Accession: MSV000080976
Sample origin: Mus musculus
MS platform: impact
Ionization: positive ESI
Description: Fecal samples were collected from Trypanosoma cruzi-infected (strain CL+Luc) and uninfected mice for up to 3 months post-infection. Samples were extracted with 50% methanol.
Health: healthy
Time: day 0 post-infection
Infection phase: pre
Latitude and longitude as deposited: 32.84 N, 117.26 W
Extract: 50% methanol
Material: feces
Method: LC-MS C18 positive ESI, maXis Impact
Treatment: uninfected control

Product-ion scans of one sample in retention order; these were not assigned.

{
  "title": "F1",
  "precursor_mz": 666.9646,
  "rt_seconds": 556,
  "productMz": [87.049, 88.053, 99.085, 117.094, 157.125, 175.136, 203.128, 215.148, 233.176, 646.425, 664.101, 664.439, 664.773, 665.102],
  "rel_int": [100, 10, 10, 20, 13, 13, 21, 10, 18, 17, 52, 59, 41, 15]
}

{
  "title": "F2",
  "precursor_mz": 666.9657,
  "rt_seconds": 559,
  "productMz": [87.048, 88.054, 117.096, 157.129, 175.137, 371.242, 389.247, 447.296, 621.419, 646.937, 649.406, 664.095, 664.435, 664.775],
  "rel_int": [100, 13, 40, 13, 20, 13, 15, 16, 13, 22, 13, 21, 25, 33]
}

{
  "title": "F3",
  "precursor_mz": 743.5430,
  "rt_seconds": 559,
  "productMz": [115.078, 117.094, 175.136, 233.178, 389.254, 438.288, 447.294, 467.308, 496.336, 505.334, 525.353, 621.417, 679.465, 737.498],
  "rel_int": [44, 100, 86, 63, 52, 48, 62, 52, 52, 44, 45, 49, 56, 55]
}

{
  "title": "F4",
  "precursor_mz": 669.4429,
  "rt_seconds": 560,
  "productMz": [81.036, 87.049, 108.091, 117.095, 133.091, 157.125, 175.134, 186.129, 233.178, 421.240, 467.307, 646.423, 666.089, 666.455],
  "rel_int": [29, 100, 30, 83, 30, 34, 71, 29, 36, 28, 24, 24, 25, 50]
}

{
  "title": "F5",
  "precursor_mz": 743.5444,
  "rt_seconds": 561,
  "productMz": [117.095, 157.124, 175.136, 186.126, 389.247, 409.270, 438.289, 447.293, 496.336, 505.337, 525.350, 563.377, 679.466, 737.505],
  "rel_int": [100, 43, 69, 56, 47, 47, 62, 64, 52, 74, 41, 45, 42, 58]
}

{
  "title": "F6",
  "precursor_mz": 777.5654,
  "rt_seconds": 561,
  "productMz": [87.048, 99.085, 108.089, 115.080, 117.094, 157.108, 157.126, 175.135, 233.175, 433.275, 447.291, 505.338, 547.368, 621.419],
  "rel_int": [26, 42, 27, 26, 100, 24, 45, 60, 31, 28, 29, 25, 32, 31]
}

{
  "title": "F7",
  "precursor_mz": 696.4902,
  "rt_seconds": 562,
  "productMz": [87.048, 99.084, 108.090, 115.080, 117.095, 133.089, 175.136, 233.174, 424.273, 439.281, 447.294, 692.784, 693.123, 693.451],
  "rel_int": [30, 53, 35, 45, 100, 52, 47, 59, 33, 38, 56, 38, 68, 68]
}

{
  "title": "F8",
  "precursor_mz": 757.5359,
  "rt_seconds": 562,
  "productMz": [117.094, 133.092, 175.136, 186.128, 233.176, 389.251, 438.290, 447.293, 496.326, 505.333, 563.380, 621.410, 679.464, 737.507],
  "rel_int": [100, 26, 60, 29, 52, 49, 27, 60, 27, 56, 36, 37, 41, 34]
}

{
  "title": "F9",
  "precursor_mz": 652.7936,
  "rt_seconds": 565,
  "productMz": [87.048, 89.065, 117.094, 133.090, 157.124, 175.136, 233.175, 389.253, 447.273, 535.341, 621.423, 649.185, 649.433, 650.424],
  "rel_int": [34, 35, 100, 42, 35, 71, 36, 65, 28, 27, 35, 26, 62, 29]
}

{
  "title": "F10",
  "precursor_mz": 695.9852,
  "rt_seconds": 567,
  "productMz": [87.049, 99.084, 115.078, 117.094, 175.135, 203.130, 233.178, 447.292, 511.337, 675.459, 692.788, 693.117, 693.454, 693.787],
  "rel_int": [100, 18, 16, 39, 33, 35, 21, 17, 19, 19, 69, 70, 39, 20]
}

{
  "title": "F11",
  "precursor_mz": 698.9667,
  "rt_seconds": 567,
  "productMz": [87.048, 99.084, 117.094, 175.134, 203.129, 482.314, 675.449, 675.941, 695.727, 695.967, 696.221, 696.470, 696.719, 696.958],
  "rel_int": [100, 16, 49, 34, 20, 16, 36, 18, 31, 44, 80, 84, 32, 15]
}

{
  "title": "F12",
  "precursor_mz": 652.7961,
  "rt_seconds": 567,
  "productMz": [87.052, 108.092, 117.096, 133.090, 175.134, 313.198, 389.254, 447.288, 505.343, 563.374, 621.409, 639.391, 649.423, 650.420],
  "rel_int": [39, 47, 94, 63, 92, 38, 57, 73, 77, 45, 61, 49, 100, 65]
}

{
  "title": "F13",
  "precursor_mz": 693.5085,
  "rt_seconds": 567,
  "productMz": [87.049, 108.087, 117.094, 133.093, 157.127, 175.136, 203.132, 233.175, 284.816, 402.255, 438.290, 439.285, 505.331, 691.466],
  "rel_int": [100, 14, 48, 12, 17, 29, 17, 20, 12, 11, 12, 12, 19, 18]
}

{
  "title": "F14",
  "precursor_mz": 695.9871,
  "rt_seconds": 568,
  "productMz": [87.049, 99.084, 115.079, 117.095, 157.126, 175.136, 203.131, 475.308, 649.419, 675.450, 675.954, 692.787, 693.117, 693.455],
  "rel_int": [100, 17, 17, 46, 18, 23, 18, 18, 14, 23, 15, 36, 59, 26]
}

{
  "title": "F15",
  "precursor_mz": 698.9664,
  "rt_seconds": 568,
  "productMz": [87.048, 117.094, 133.089, 175.136, 447.288, 675.460, 695.474, 695.722, 695.972, 696.216, 696.471, 696.721, 696.963, 697.451],
  "rel_int": [81, 37, 26, 23, 19, 20, 20, 26, 100, 92, 72, 41, 19, 21]
}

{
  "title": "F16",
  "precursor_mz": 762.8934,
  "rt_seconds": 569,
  "productMz": [115.079, 117.095, 175.136, 233.178, 389.254, 438.291, 447.293, 467.312, 496.331, 505.331, 563.375, 621.416, 679.461, 737.505],
  "rel_int": [57, 90, 100, 57, 59, 78, 65, 75, 59, 64, 56, 54, 71, 49]
}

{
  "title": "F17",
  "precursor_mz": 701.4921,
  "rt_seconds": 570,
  "productMz": [89.064, 115.080, 117.095, 133.089, 157.127, 175.135, 233.176, 505.336, 637.414, 698.380, 698.453, 698.954, 699.458, 699.959],
  "rel_int": [7, 8, 20, 7, 6, 8, 12, 8, 6, 7, 100, 68, 43, 17]
}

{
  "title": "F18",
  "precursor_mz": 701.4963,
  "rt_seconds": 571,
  "productMz": [89.064, 99.085, 117.095, 133.089, 175.134, 176.138, 233.178, 505.330, 563.378, 698.117, 698.453, 698.953, 699.456, 699.963],
  "rel_int": [11, 10, 22, 11, 14, 8, 10, 10, 8, 8, 100, 71, 40, 9]
}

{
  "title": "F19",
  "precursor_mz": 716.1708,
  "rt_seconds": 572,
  "productMz": [99.084, 117.094, 133.091, 157.125, 175.136, 233.177, 389.249, 447.291, 621.418, 679.461, 712.454, 712.802, 713.131, 713.465],
  "rel_int": [36, 50, 28, 28, 43, 35, 28, 32, 32, 34, 43, 100, 37, 52]
}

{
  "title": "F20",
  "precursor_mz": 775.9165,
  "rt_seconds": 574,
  "productMz": [117.094, 157.125, 175.136, 233.178, 380.245, 389.251, 409.266, 431.280, 438.288, 447.294, 460.304, 467.311, 505.337, 518.343],
  "rel_int": [100, 52, 61, 48, 33, 39, 42, 32, 45, 39, 33, 35, 33, 44]
}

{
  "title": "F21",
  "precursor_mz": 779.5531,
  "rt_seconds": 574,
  "productMz": [99.085, 117.095, 157.124, 175.136, 186.129, 389.251, 438.291, 447.293, 460.300, 467.312, 489.323, 496.333, 563.381, 621.417],
  "rel_int": [34, 100, 32, 81, 45, 35, 34, 33, 39, 32, 36, 33, 39, 34]
}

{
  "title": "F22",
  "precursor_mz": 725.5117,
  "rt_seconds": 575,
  "productMz": [81.036, 87.048, 115.079, 117.094, 157.124, 175.137, 200.126, 203.130, 319.219, 447.300, 475.288, 685.465, 707.221, 722.492],
  "rel_int": [13, 100, 14, 38, 13, 31, 12, 20, 12, 14, 12, 14, 13, 16]
}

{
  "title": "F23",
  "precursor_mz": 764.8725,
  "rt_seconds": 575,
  "productMz": [117.094, 175.136, 409.269, 438.291, 447.291, 467.311, 496.332, 525.351, 554.372, 563.380, 621.419, 679.462, 737.506, 764.866],
  "rel_int": [35, 28, 27, 32, 23, 22, 20, 24, 21, 18, 20, 24, 20, 100]
}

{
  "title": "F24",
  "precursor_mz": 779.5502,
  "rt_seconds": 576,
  "productMz": [99.084, 117.094, 157.126, 175.136, 186.127, 233.178, 447.295, 460.303, 467.309, 489.322, 505.334, 679.462, 737.497, 779.542],
  "rel_int": [15, 28, 19, 19, 15, 18, 22, 16, 17, 15, 15, 20, 17, 100]
}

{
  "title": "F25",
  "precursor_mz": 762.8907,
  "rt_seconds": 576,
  "productMz": [117.094, 157.125, 175.135, 233.177, 389.251, 438.289, 447.292, 496.330, 505.333, 525.351, 563.378, 621.421, 679.460, 737.499],
  "rel_int": [100, 55, 79, 57, 56, 61, 71, 56, 67, 52, 67, 65, 64, 65]
}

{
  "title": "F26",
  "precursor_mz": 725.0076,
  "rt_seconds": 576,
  "productMz": [87.048, 99.085, 117.095, 145.089, 157.126, 175.135, 200.126, 203.130, 233.178, 704.465, 721.793, 722.140, 722.475, 722.811],
  "rel_int": [100, 13, 25, 13, 25, 24, 11, 27, 23, 11, 17, 12, 25, 18]
}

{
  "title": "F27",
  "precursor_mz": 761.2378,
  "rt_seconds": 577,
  "productMz": [117.094, 175.136, 186.126, 233.176, 409.267, 438.289, 447.291, 467.309, 496.326, 505.335, 525.351, 563.376, 679.459, 737.497],
  "rel_int": [100, 90, 76, 77, 83, 99, 80, 89, 96, 81, 73, 72, 90, 80]
}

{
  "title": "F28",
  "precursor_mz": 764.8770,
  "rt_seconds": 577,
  "productMz": [117.094, 175.135, 380.250, 409.269, 438.287, 447.293, 467.311, 496.330, 505.333, 525.352, 563.372, 621.416, 679.458, 737.502],
  "rel_int": [87, 80, 59, 90, 99, 95, 100, 89, 75, 69, 59, 63, 63, 81]
}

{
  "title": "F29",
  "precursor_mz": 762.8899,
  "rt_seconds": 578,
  "productMz": [117.095, 175.136, 233.176, 389.253, 409.270, 438.289, 447.293, 467.311, 496.331, 505.334, 525.354, 563.378, 621.416, 737.503],
  "rel_int": [87, 100, 56, 61, 64, 83, 70, 65, 58, 67, 54, 73, 66, 76]
}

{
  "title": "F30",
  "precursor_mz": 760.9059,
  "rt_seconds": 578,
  "productMz": [117.095, 175.135, 186.126, 233.177, 389.253, 409.269, 438.290, 447.292, 467.311, 496.331, 525.352, 621.419, 679.462, 737.499],
  "rel_int": [100, 100, 54, 50, 62, 66, 67, 82, 94, 74, 51, 65, 59, 58]
}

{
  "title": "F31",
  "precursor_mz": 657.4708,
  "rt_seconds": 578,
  "productMz": [115.080, 117.095, 157.123, 175.136, 233.174, 331.209, 389.256, 447.293, 454.289, 483.305, 505.336, 563.371, 621.421, 654.423],
  "rel_int": [30, 100, 29, 89, 47, 43, 54, 76, 34, 27, 52, 43, 51, 42]
}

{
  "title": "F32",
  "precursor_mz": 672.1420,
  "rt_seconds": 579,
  "productMz": [115.079, 117.095, 175.135, 389.245, 417.272, 447.293, 505.330, 621.418, 668.443, 668.773, 669.117, 669.431, 669.930, 670.437],
  "rel_int": [46, 87, 42, 50, 33, 47, 49, 44, 47, 59, 57, 100, 80, 59]
}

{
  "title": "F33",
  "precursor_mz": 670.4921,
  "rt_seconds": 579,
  "productMz": [87.049, 115.079, 117.094, 133.089, 175.136, 233.176, 331.211, 389.249, 447.289, 505.328, 563.372, 668.104, 668.442, 668.773],
  "rel_int": [25, 30, 87, 32, 51, 37, 25, 36, 50, 27, 47, 93, 100, 71]
}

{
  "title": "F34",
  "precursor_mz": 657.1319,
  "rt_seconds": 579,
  "productMz": [99.084, 117.095, 157.125, 175.135, 177.119, 186.129, 389.251, 447.292, 505.337, 563.376, 621.416, 653.410, 653.766, 654.419],
  "rel_int": [42, 100, 41, 63, 50, 44, 53, 79, 69, 42, 41, 63, 59, 45]
}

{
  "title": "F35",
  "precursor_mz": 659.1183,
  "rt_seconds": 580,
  "productMz": [115.078, 117.094, 175.136, 313.196, 363.200, 380.244, 389.253, 425.257, 447.291, 505.334, 554.377, 563.377, 595.363, 621.418],
  "rel_int": [44, 92, 55, 58, 40, 48, 100, 39, 59, 58, 39, 57, 37, 76]
}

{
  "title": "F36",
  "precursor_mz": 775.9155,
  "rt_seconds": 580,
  "productMz": [115.079, 117.095, 157.127, 175.136, 373.240, 409.268, 438.292, 460.306, 467.309, 489.330, 496.330, 505.337, 525.352, 737.510],
  "rel_int": [57, 100, 71, 86, 59, 55, 59, 61, 80, 63, 55, 54, 55, 62]
}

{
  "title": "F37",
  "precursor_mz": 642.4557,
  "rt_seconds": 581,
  "productMz": [99.084, 115.078, 117.093, 157.124, 175.134, 233.176, 319.175, 389.254, 435.256, 447.293, 505.336, 563.374, 640.415, 640.913],
  "rel_int": [60, 45, 85, 57, 74, 42, 48, 44, 43, 54, 52, 47, 100, 88]
}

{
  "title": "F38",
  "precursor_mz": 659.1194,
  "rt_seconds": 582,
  "productMz": [115.078, 117.092, 186.128, 233.178, 351.230, 389.247, 409.265, 421.242, 438.290, 447.292, 454.286, 505.333, 621.421, 653.413],
  "rel_int": [59, 86, 55, 73, 58, 57, 61, 59, 53, 82, 52, 100, 83, 56]
}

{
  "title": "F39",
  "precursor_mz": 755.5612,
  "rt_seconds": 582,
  "productMz": [87.048, 115.078, 117.095, 157.124, 175.135, 233.177, 409.267, 438.290, 447.294, 496.329, 505.335, 737.501, 751.833, 752.162],
  "rel_int": [69, 35, 100, 65, 78, 58, 39, 37, 60, 38, 55, 39, 45, 57]
}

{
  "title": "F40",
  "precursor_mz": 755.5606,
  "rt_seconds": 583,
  "productMz": [87.048, 108.090, 115.079, 117.094, 157.127, 175.135, 233.177, 447.292, 467.311, 505.336, 563.375, 621.416, 737.501, 751.831],
  "rel_int": [100, 32, 29, 85, 31, 61, 43, 46, 29, 36, 48, 36, 34, 31]
}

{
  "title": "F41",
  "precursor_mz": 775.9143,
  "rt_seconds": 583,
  "productMz": [117.094, 157.127, 175.136, 233.176, 431.283, 433.278, 438.289, 460.302, 467.311, 489.321, 518.346, 621.419, 679.458, 737.507],
  "rel_int": [100, 50, 71, 55, 63, 47, 62, 66, 49, 54, 46, 47, 45, 44]
}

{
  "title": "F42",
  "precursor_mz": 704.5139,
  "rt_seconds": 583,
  "productMz": [99.084, 115.080, 117.095, 133.088, 157.124, 223.066, 355.075, 438.281, 496.327, 702.125, 702.463, 702.733, 702.799, 702.987],
  "rel_int": [40, 30, 100, 48, 51, 39, 57, 28, 41, 46, 33, 39, 65, 32]
}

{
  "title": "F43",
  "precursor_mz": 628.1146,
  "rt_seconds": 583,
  "productMz": [87.048, 117.094, 175.137, 389.254, 409.270, 410.263, 447.292, 487.333, 505.338, 507.319, 563.373, 621.419, 623.396, 626.425],
  "rel_int": [24, 53, 27, 41, 25, 26, 42, 22, 36, 26, 20, 25, 25, 100]
}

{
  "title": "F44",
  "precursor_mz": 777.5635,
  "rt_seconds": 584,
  "productMz": [87.049, 115.079, 117.094, 157.124, 175.135, 186.127, 233.178, 409.271, 438.289, 447.296, 489.323, 491.322, 525.348, 665.450],
  "rel_int": [71, 73, 90, 84, 100, 66, 76, 61, 77, 85, 60, 62, 64, 71]
}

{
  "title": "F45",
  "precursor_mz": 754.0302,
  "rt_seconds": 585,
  "productMz": [87.049, 108.091, 115.079, 117.095, 157.127, 175.135, 233.175, 389.252, 438.291, 447.294, 467.307, 505.335, 621.417, 751.503],
  "rel_int": [100, 37, 40, 82, 38, 98, 55, 35, 39, 34, 38, 47, 43, 39]
}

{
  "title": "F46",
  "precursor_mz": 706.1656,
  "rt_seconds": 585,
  "productMz": [87.049, 99.085, 115.078, 117.095, 157.125, 175.137, 233.176, 389.254, 438.294, 621.413, 702.471, 702.731, 702.792, 703.469],
  "rel_int": [36, 37, 49, 100, 38, 77, 48, 45, 34, 36, 33, 35, 50, 58]
}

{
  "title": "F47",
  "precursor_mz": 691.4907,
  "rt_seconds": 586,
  "productMz": [99.085, 108.090, 115.079, 117.094, 157.125, 175.137, 233.177, 389.255, 438.291, 447.296, 467.311, 496.331, 505.333, 689.448],
  "rel_int": [39, 36, 41, 100, 50, 63, 38, 43, 38, 53, 59, 42, 49, 53]
}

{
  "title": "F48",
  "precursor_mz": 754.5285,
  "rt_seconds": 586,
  "productMz": [87.049, 99.084, 117.094, 157.126, 175.136, 233.177, 389.253, 438.291, 447.293, 467.310, 496.334, 505.339, 563.377, 679.461],
  "rel_int": [80, 37, 100, 37, 74, 53, 42, 37, 55, 40, 40, 43, 39, 35]
}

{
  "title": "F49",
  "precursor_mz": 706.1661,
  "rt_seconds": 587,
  "productMz": [99.086, 117.094, 133.089, 157.127, 175.135, 233.177, 389.255, 447.296, 505.340, 563.379, 621.415, 679.464, 702.802, 703.133],
  "rel_int": [41, 100, 44, 39, 72, 84, 63, 55, 53, 46, 61, 54, 70, 57]
}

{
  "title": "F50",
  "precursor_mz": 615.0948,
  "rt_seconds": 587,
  "productMz": [87.049, 117.091, 175.137, 389.254, 417.270, 447.299, 448.299, 487.322, 505.335, 563.379, 579.368, 611.891, 612.396, 612.887],
  "rel_int": [59, 46, 58, 83, 85, 100, 50, 51, 97, 90, 51, 67, 63, 71]
}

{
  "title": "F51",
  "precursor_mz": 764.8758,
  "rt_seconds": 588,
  "productMz": [117.094, 380.249, 389.252, 409.269, 438.291, 447.295, 467.311, 496.331, 496.833, 505.335, 525.354, 621.418, 679.462, 737.505],
  "rel_int": [69, 57, 61, 81, 100, 70, 97, 91, 57, 61, 81, 58, 62, 79]
}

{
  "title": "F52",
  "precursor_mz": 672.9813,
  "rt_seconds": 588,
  "productMz": [87.049, 99.086, 108.090, 115.078, 117.095, 157.126, 175.135, 233.178, 313.202, 424.274, 467.312, 669.435, 669.939, 670.445],
  "rel_int": [55, 43, 42, 47, 100, 98, 81, 48, 43, 48, 38, 78, 74, 35]
}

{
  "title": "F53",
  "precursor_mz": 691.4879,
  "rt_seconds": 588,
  "productMz": [115.079, 117.095, 133.089, 175.136, 233.176, 389.252, 409.269, 438.289, 447.294, 505.329, 563.374, 621.419, 679.456, 688.458],
  "rel_int": [40, 100, 44, 81, 72, 59, 55, 42, 87, 46, 50, 60, 74, 52]
}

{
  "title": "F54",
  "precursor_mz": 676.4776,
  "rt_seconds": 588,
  "productMz": [117.093, 133.090, 157.126, 175.136, 233.178, 447.293, 673.110, 673.449, 673.713, 673.959, 674.207, 674.456, 674.709, 674.958],
  "rel_int": [32, 19, 31, 20, 18, 19, 18, 23, 31, 86, 100, 83, 40, 21]
}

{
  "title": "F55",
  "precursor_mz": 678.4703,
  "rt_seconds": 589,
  "productMz": [108.088, 115.079, 117.096, 157.125, 175.137, 389.255, 447.294, 505.336, 563.378, 621.416, 675.447, 675.954, 676.459, 676.957],
  "rel_int": [13, 15, 30, 13, 16, 12, 15, 12, 14, 12, 100, 65, 41, 11]
}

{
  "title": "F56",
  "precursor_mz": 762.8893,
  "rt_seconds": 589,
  "productMz": [117.094, 175.136, 233.177, 409.270, 438.289, 447.294, 467.311, 496.330, 505.337, 525.353, 563.376, 621.419, 679.460, 737.505],
  "rel_int": [100, 88, 56, 72, 87, 94, 94, 72, 75, 83, 75, 83, 71, 83]
}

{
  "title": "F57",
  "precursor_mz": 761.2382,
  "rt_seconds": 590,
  "productMz": [117.095, 175.136, 389.253, 409.269, 438.291, 447.293, 467.311, 496.331, 505.335, 525.351, 554.373, 621.420, 679.461, 737.503],
  "rel_int": [89, 68, 56, 79, 94, 79, 100, 75, 62, 68, 56, 62, 70, 78]
}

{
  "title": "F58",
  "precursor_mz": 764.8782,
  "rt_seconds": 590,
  "productMz": [117.095, 175.136, 380.247, 389.253, 409.269, 438.289, 447.294, 467.311, 496.331, 505.336, 525.352, 621.421, 679.462, 737.503],
  "rel_int": [60, 52, 51, 57, 59, 100, 73, 79, 86, 66, 74, 56, 55, 60]
}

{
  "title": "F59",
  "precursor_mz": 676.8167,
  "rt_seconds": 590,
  "productMz": [115.079, 117.095, 157.126, 175.135, 233.177, 389.252, 447.292, 621.415, 673.445, 673.711, 673.956, 674.209, 674.454, 674.705],
  "rel_int": [17, 35, 18, 23, 19, 23, 27, 22, 23, 27, 69, 100, 98, 53]
}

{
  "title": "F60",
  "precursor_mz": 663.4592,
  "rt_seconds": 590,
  "productMz": [87.048, 115.079, 117.095, 133.088, 157.126, 175.136, 233.177, 313.200, 375.236, 389.256, 435.257, 447.296, 563.375, 621.419],
  "rel_int": [36, 80, 100, 40, 35, 75, 41, 33, 39, 40, 35, 33, 40, 40]
}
